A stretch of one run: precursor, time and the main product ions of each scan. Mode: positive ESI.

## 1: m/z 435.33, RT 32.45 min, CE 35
208.36 (int. 8) 209.13 (int. 27) 226.12 (int. 11) 321.17 (int. 18) 322.22 (int. 100) 339.33 (int. 11)
341.06 (int. 4) 389.19 (int. 4) 391.01 (int. 7) 391.96 (int. 4) 398.96 (int. 8) 414.97 (int. 5)
416.98 (int. 58) 418.07 (int. 14)

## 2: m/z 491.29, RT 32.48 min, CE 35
265.03 (int. 84) 282.18 (int. 8) 360.21 (int. 100) 361.26 (int. 14) 377.39 (int. 10) 378.26 (int. 97)
379.28 (int. 13) 396.87 (int. 9) 445.38 (int. 11) 447.13 (int. 7) 455.09 (int. 16) 472.58 (int. 25)
473.33 (int. 95) 474.31 (int. 18)

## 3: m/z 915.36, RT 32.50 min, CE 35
725.47 (int. 3) 770.30 (int. 3) 798.53 (int. 3) 799.51 (int. 2) 800.78 (int. 4) 806.45 (int. 2)
816.31 (int. 100) 817.52 (int. 4) 824.43 (int. 7) 870.59 (int. 3) 879.04 (int. 4) 895.99 (int. 3)
897.00 (int. 20) 898.16 (int. 13)

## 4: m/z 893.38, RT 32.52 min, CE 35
520.30 (int. 25) 576.10 (int. 10) 719.19 (int. 27) 756.83 (int. 14) 776.26 (int. 8) 778.63 (int. 26)
779.30 (int. 9) 848.52 (int. 10) 854.82 (int. 8) 856.66 (int. 20) 857.53 (int. 14) 873.25 (int. 14)
874.52 (int. 23) 875.22 (int. 100)

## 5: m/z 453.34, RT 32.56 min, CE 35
209.08 (int. 20) 226.65 (int. 3) 228.02 (int. 24) 322.27 (int. 63) 338.92 (int. 3) 340.24 (int. 22)
341.22 (int. 12) 357.08 (int. 2) 358.81 (int. 3) 409.12 (int. 7) 417.06 (int. 4) 433.11 (int. 5)
434.60 (int. 16) 435.45 (int. 100)

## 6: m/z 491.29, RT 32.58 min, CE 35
265.04 (int. 51) 266.14 (int. 8) 360.20 (int. 76) 361.30 (int. 12) 377.08 (int. 9) 378.18 (int. 65)
379.30 (int. 12) 444.96 (int. 7) 445.58 (int. 11) 446.98 (int. 11) 455.11 (int. 14) 471.14 (int. 7)
473.14 (int. 100) 474.34 (int. 13)

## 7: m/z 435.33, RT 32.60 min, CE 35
208.26 (int. 6) 209.18 (int. 23) 226.22 (int. 11) 321.40 (int. 30) 322.24 (int. 100) 339.32 (int. 13)
340.86 (int. 8) 389.13 (int. 6) 391.01 (int. 12) 393.92 (int. 5) 399.03 (int. 7) 415.12 (int. 6)
417.03 (int. 87) 418.13 (int. 10)

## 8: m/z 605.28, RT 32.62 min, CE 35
468.96 (int. 2) 476.19 (int. 1) 491.30 (int. 100) 510.87 (int. 3) 511.91 (int. 2) 559.29 (int. 2)
560.90 (int. 4) 568.33 (int. 2) 569.07 (int. 5) 575.73 (int. 1) 585.00 (int. 4) 586.41 (int. 7)
587.10 (int. 22) 588.13 (int. 3)

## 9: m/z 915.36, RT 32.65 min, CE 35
725.32 (int. 4) 800.80 (int. 9) 801.56 (int. 4) 816.39 (int. 100) 824.41 (int. 9) 869.12 (int. 4)
870.32 (int. 4) 871.20 (int. 4) 876.95 (int. 4) 878.91 (int. 7) 896.34 (int. 13) 897.06 (int. 21)
898.02 (int. 13) 898.65 (int. 7)

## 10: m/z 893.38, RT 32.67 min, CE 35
520.07 (int. 14) 719.20 (int. 25) 778.96 (int. 51) 830.06 (int. 14) 833.63 (int. 13) 846.80 (int. 26)
848.74 (int. 15) 855.04 (int. 20) 856.39 (int. 16) 857.07 (int. 27) 872.81 (int. 21) 874.64 (int. 74)
875.49 (int. 100) 883.31 (int. 14)

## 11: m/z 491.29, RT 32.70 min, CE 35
151.98 (int. 6) 264.20 (int. 8) 265.08 (int. 52) 282.17 (int. 7) 360.21 (int. 65) 361.23 (int. 11)
377.24 (int. 11) 378.24 (int. 64) 379.32 (int. 13) 445.27 (int. 14) 455.09 (int. 12) 472.42 (int. 14)
473.25 (int. 100) 474.44 (int. 14)

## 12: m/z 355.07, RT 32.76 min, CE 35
266.96 (int. 100) 284.95 (int. 14) 308.53 (int. 4) 310.17 (int. 4) 311.09 (int. 8) 314.17 (int. 4)
319.11 (int. 4) 327.07 (int. 4) 335.06 (int. 5) 336.25 (int. 20) 337.01 (int. 63) 338.03 (int. 6)
339.15 (int. 5) 354.98 (int. 6)

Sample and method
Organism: Homo sapiens
Mass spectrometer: Thermo LTQ XL
Treatment: exercise on treadmill
Method: gel loaded with 175ug_Peptide
Fraction: gel slice 7
Material: sweat
Sample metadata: chromatography: Reversed phase; Easy-Spray PepMap 50µm x 150µm, 100Å, 2µm
Title: The in-gel proteomic characterization of exercise-induced sweat - (part III)
